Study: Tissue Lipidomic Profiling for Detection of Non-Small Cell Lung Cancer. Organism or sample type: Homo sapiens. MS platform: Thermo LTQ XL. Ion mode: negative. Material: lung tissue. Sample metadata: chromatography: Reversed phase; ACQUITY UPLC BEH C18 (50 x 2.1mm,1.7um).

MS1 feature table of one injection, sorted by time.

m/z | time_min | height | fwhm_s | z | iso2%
846.588 | 4.07 | 2.0e5 | 10 | 1 | -
758.535 | 4.07 | 7.7e4 | 15 | - | -
557.458 | 4.11 | 2.9e5 | 36 | 1 | -
618.479 | 4.11 | 1.9e5 | 8 | - | -
817.504 | 4.11 | 1.3e5 | 8 | 1 | -
501.092 | 4.11 | 1.0e5 | 52 | - | -
831.504 | 4.14 | 4.7e5 | 21 | - | -
761.547 | 4.14 | 3.8e5 | 11 | 1 | -
766.539 | 4.14 | 1.7e5 | 13 | - | -
666.452 | 4.14 | 1.1e5 | 8 | - | -
564.404 | 4.18 | 2.0e5 | 8 | - | -
780.519 | 4.18 | 1.7e5 | 11 | - | -
757.502 | 4.18 | 1.4e5 | 6 | - | -
305.937 | 4.18 | 1.4e5 | 13 | - | -
148.051 | 4.18 | 1.0e5 | 88 | - | -
112.988 | 4.18 | 7.9e4 | 43 | - | -
822.530 | 4.21 | 4.1e5 | 13 | 1 | -
782.536 | 4.21 | 2.7e5 | 19 | - | -
806.499 | 4.21 | 2.5e5 | 11 | 1 | -
738.509 | 4.21 | 2.4e5 | 13 | - | -
856.510 | 4.21 | 1.5e5 | 28 | - | -
887.507 | 4.21 | 1.5e5 | 15 | 1 | -
844.573 | 4.21 | 1.4e5 | 9 | 1 | -
898.562 | 4.25 | 1.0e6 | 8 | 1 | -
728.895 | 4.25 | 1.0e5 | 8 | - | -
717.473 | 4.25 | 1.0e5 | 13 | 1 | -
1161.637 | 4.25 | 8.6e4 | 11 | 1 | -
526.448 | 4.28 | 3.1e5 | 8 | - | -
154.973 | 4.28 | 9.4e4 | 36 | - | -
781.573 | 4.28 | 7.7e4 | 8 | - | -
793.504 | 4.32 | 9.1e5 | 13 | 1 | -
787.523 | 4.32 | 7.3e5 | 11 | 1 | 17
659.513 | 4.32 | 3.7e5 | 11 | 1 | -
709.507 | 4.32 | 2.8e5 | 8 | - | -
917.541 | 4.32 | 9.8e4 | 11 | - | -
128.009 | 4.35 | 6.0e5 | 25 | - | -
146.024 | 4.35 | 5.9e5 | 19 | - | -
845.535 | 4.35 | 3.6e5 | 17 | 1 | 23
1189.758 | 4.35 | 2.1e5 | 9 | 1 | 66
426.126 | 4.35 | 1.9e5 | 92 | - | -
118.040 | 4.35 | 7.6e4 | 44 | - | -
869.535 | 4.39 | 3.0e5 | 11 | 1 | 23
118.991 | 4.39 | 9.7e4 | 80 | - | -
907.536 | 4.43 | 4.2e5 | 8 | 1 | -
767.488 | 4.43 | 4.0e5 | 11 | 1 | -
542.435 | 4.43 | 3.4e5 | 8 | 1 | -
569.454 | 4.43 | 3.2e5 | 8 | - | -
915.600 | 4.43 | 2.8e5 | 11 | 1 | -
878.586 | 4.43 | 2.2e5 | 9 | - | -
754.504 | 4.43 | 2.1e5 | 8 | - | -
271.104 | 4.43 | 2.0e5 | 27 | - | -
682.488 | 4.43 | 1.1e5 | 11 | - | -
970.615 | 4.43 | 9.0e4 | 11 | - | -
783.503 | 4.43 | 8.4e4 | 21 | - | -
724.911 | 4.43 | 7.8e4 | 102 | - | -
720.898 | 4.46 | 8.8e5 | 10 | 2 | -
813.539 | 4.46 | 8.6e5 | 8 | 1 | -
685.528 | 4.46 | 6.3e5 | 8 | 1 | 10
1167.704 | 4.46 | 4.8e5 | 8 | 1 | 21
735.523 | 4.46 | 3.4e5 | 10 | 1 | 34
719.488 | 4.46 | 3.2e5 | 19 | 1 | -
547.147 | 4.46 | 2.5e5 | 25 | - | -
762.541 | 4.46 | 2.1e5 | 13 | - | -
828.565 | 4.46 | 1.2e5 | 15 | - | -
1087.668 | 4.46 | 1.1e5 | 10 | 1 | -
123.008 | 4.46 | 1.1e5 | 51 | - | -
790.539 | 4.46 | 8.0e4 | 19 | - | -
810.509 | 4.49 | 5.7e5 | 8 | 1 | -
1137.635 | 4.49 | 1.8e5 | 8 | 1 | -
109.039 | 4.49 | 1.6e5 | 102 | - | -
863.506 | 4.49 | 9.4e4 | 10 | - | -
638.478 | 4.53 | 4.3e5 | 10 | 1 | -
904.601 | 4.53 | 3.4e5 | 8 | 1 | -
736.494 | 4.53 | 2.9e5 | 17 | - | -
783.538 | 4.53 | 1.1e5 | 10 | - | -
942.550 | 4.53 | 9.1e4 | 10 | - | -
866.519 | 4.53 | 8.5e4 | 8 | - | -
223.028 | 4.56 | 1.1e6 | 10 | - | -
313.079 | 4.56 | 7.5e5 | 8 | 1 | 11
760.492 | 4.56 | 3.3e5 | 10 | - | -
1111.621 | 4.56 | 2.4e5 | 8 | - | -
121.040 | 4.56 | 2.0e5 | 104 | - | -
698.912 | 4.56 | 2.0e5 | 120 | - | -
241.056 | 4.56 | 1.8e5 | 8 | - | -
224.027 | 4.56 | 1.8e5 | 8 | - | -
240.059 | 4.56 | 1.7e5 | 8 | - | -
297.047 | 4.56 | 1.1e5 | 10 | - | -
225.025 | 4.56 | 1.1e5 | 8 | - | -
191.107 | 4.56 | 1.0e5 | 105 | - | -
743.488 | 4.60 | 6.9e5 | 10 | - | -
165.040 | 4.60 | 4.7e5 | 10 | - | -
170.832 | 4.60 | 3.0e5 | 8 | - | -
900.577 | 4.60 | 2.6e5 | 6 | 1 | -
892.534 | 4.60 | 1.8e5 | 8 | - | -
766.541 | 4.60 | 1.8e5 | 17 | - | -
149.009 | 4.60 | 1.6e5 | 8 | - | -
749.547 | 4.60 | 1.1e5 | 8 | - | -
884.582 | 4.60 | 9.8e4 | 8 | - | -
813.492 | 4.60 | 9.8e4 | 19 | - | -
756.484 | 4.63 | 1.9e5 | 10 | - | -
781.573 | 4.63 | 1.5e5 | 8 | - | -
949.508 | 4.63 | 1.4e5 | 8 | - | -
548.409 | 4.63 | 1.4e5 | 8 | - | -
141.020 | 4.63 | 9.1e4 | 19 | - | -
291.042 | 4.63 | 8.1e4 | 38 | - | -
588.467 | 4.67 | 7.2e5 | 8 | 1 | -
839.507 | 4.67 | 5.7e5 | 11 | - | -
818.555 | 4.67 | 3.3e5 | 8 | 1 | -
841.481 | 4.67 | 9.0e4 | 9 | - | -
293.176 | 4.70 | 4.8e5 | 38 | - | -
1088.622 | 4.70 | 1.1e5 | 17 | - | -
648.915 | 4.70 | 9.0e4 | 100 | - | -
236.105 | 4.70 | 8.9e4 | 48 | - | -
843.522 | 4.70 | 8.3e4 | 15 | - | -
180.859 | 4.74 | 1.8e5 | 11 | - | -
197.807 | 4.74 | 1.3e5 | 13 | - | -
177.859 | 4.74 | 1.0e5 | 13 | - | -
195.810 | 4.74 | 9.7e4 | 15 | - | -
178.858 | 4.74 | 8.9e4 | 17 | - | -
199.804 | 4.74 | 7.7e4 | 13 | - | -
132.867 | 4.78 | 7.8e5 | 19 | - | -
134.864 | 4.78 | 4.5e5 | 19 | - | -
224.803 | 4.78 | 2.5e5 | 17 | - | -
165.018 | 4.78 | 1.5e5 | 6 | - | -
770.534 | 4.81 | 1.1e6 | 6 | - | -
871.551 | 4.81 | 1.0e6 | 8 | 1 | -
340.130 | 4.81 | 9.7e5 | 14 | - | -
953.600 | 4.81 | 6.6e5 | 12 | - | -
249.079 | 4.81 | 4.9e5 | 16 | - | -
269.960 | 4.81 | 4.6e5 | 8 | - | -
721.552 | 4.81 | 3.7e5 | 11 | - | -
136.862 | 4.81 | 2.5e5 | 8 | - | -
847.552 | 4.85 | 1.1e6 | 10 | - | -
293.180 | 4.85 | 1.1e6 | 10 | - | -
1128.626 | 4.85 | 1.1e6 | 8 | - | -
743.487 | 4.85 | 1.0e6 | 10 | - | -
564.231 | 4.85 | 9.6e5 | 8 | - | -
732.521 | 4.85 | 9.5e5 | 10 | - | -
234.067 | 4.85 | 7.5e5 | 10 | - | -
192.881 | 4.85 | 7.1e5 | 6 | - | -
266.088 | 4.85 | 6.7e5 | 16 | - | -
867.542 | 4.85 | 6.5e5 | 10 | - | -
689.407 | 4.85 | 6.4e5 | 8 | - | -
101.023 | 4.85 | 5.3e5 | 14 | - | -
310.132 | 4.85 | 4.3e5 | 10 | - | -
694.478 | 4.85 | 4.1e5 | 19 | - | -
232.988 | 4.85 | 3.6e5 | 16 | - | -
810.568 | 4.85 | 3.6e5 | 19 | - | -
311.116 | 4.85 | 2.8e5 | 10 | - | -
315.056 | 4.85 | 2.7e5 | 12 | - | -
358.952 | 4.85 | 2.1e5 | 14 | - | -
557.230 | 4.88 | 1.1e6 | 8 | - | -
485.273 | 4.88 | 1.0e6 | 10 | - | -
207.068 | 4.88 | 9.8e5 | 12 | - | -
760.493 | 4.88 | 9.5e5 | 10 | - | -
250.020 | 4.88 | 9.2e5 | 72 | - | -
547.147 | 4.88 | 8.3e5 | 12 | - | -
128.034 | 4.88 | 8.2e5 | 10 | - | -
299.919 | 4.88 | 7.3e5 | 12 | - | -
728.532 | 4.88 | 7.2e5 | 10 | - | -
790.542 | 4.88 | 6.7e5 | 10 | - | -
242.176 | 4.88 | 6.4e5 | 10 | - | -
179.055 | 4.88 | 5.8e5 | 10 | - | -
431.141 | 4.88 | 5.8e5 | 10 | - | -
221.025 | 4.88 | 5.4e5 | 14 | - | -
585.330 | 4.88 | 5.3e5 | 16 | - | -
559.474 | 4.88 | 5.3e5 | 12 | - | -
158.978 | 4.88 | 5.0e5 | 14 | - | -
152.977 | 4.88 | 4.6e5 | 8 | - | -
260.983 | 4.88 | 3.8e5 | 14 | - | -
610.394 | 4.88 | 3.2e5 | 10 | - | -
112.982 | 4.88 | 3.2e5 | 10 | - | -
241.093 | 4.88 | 3.0e5 | 14 | - | -
137.035 | 4.88 | 2.2e5 | 16 | - | -
762.509 | 4.91 | 1.1e6 | 12 | - | -
686.478 | 4.91 | 1.1e6 | 8 | - | -
1078.609 | 4.91 | 9.9e5 | 6 | - | -
311.169 | 4.91 | 9.0e5 | 12 | - | -
139.006 | 4.91 | 8.4e5 | 14 | - | -
530.435 | 4.91 | 8.1e5 | 8 | - | -
309.175 | 4.91 | 8.0e5 | 14 | - | -
557.456 | 4.91 | 7.1e5 | 12 | - | -
195.050 | 4.91 | 6.4e5 | 14 | - | -
615.496 | 4.91 | 5.9e5 | 10 | - | -
486.278 | 4.91 | 5.9e5 | 12 | - | -
1136.623 | 4.91 | 5.7e5 | 8 | - | -
469.021 | 4.91 | 5.4e5 | 14 | - | -
369.122 | 4.91 | 4.4e5 | 12 | - | -
397.227 | 4.91 | 4.3e5 | 12 | - | -
353.201 | 4.91 | 4.3e5 | 12 | - | -
137.023 | 4.91 | 3.5e5 | 19 | - | -
415.110 | 4.91 | 3.2e5 | 15 | - | -
297.153 | 4.91 | 2.9e5 | 16 | - | -
189.008 | 4.91 | 2.9e5 | 16 | - | -
355.953 | 4.91 | 2.8e5 | 12 | - | -
176.961 | 4.91 | 2.5e5 | 14 | - | -
122.024 | 4.91 | 2.3e5 | 179 | - | -
170.832 | 4.95 | 1.1e6 | 10 | - | -
294.010 | 4.95 | 1.0e6 | 19 | - | -
168.835 | 4.95 | 8.3e5 | 10 | - | -
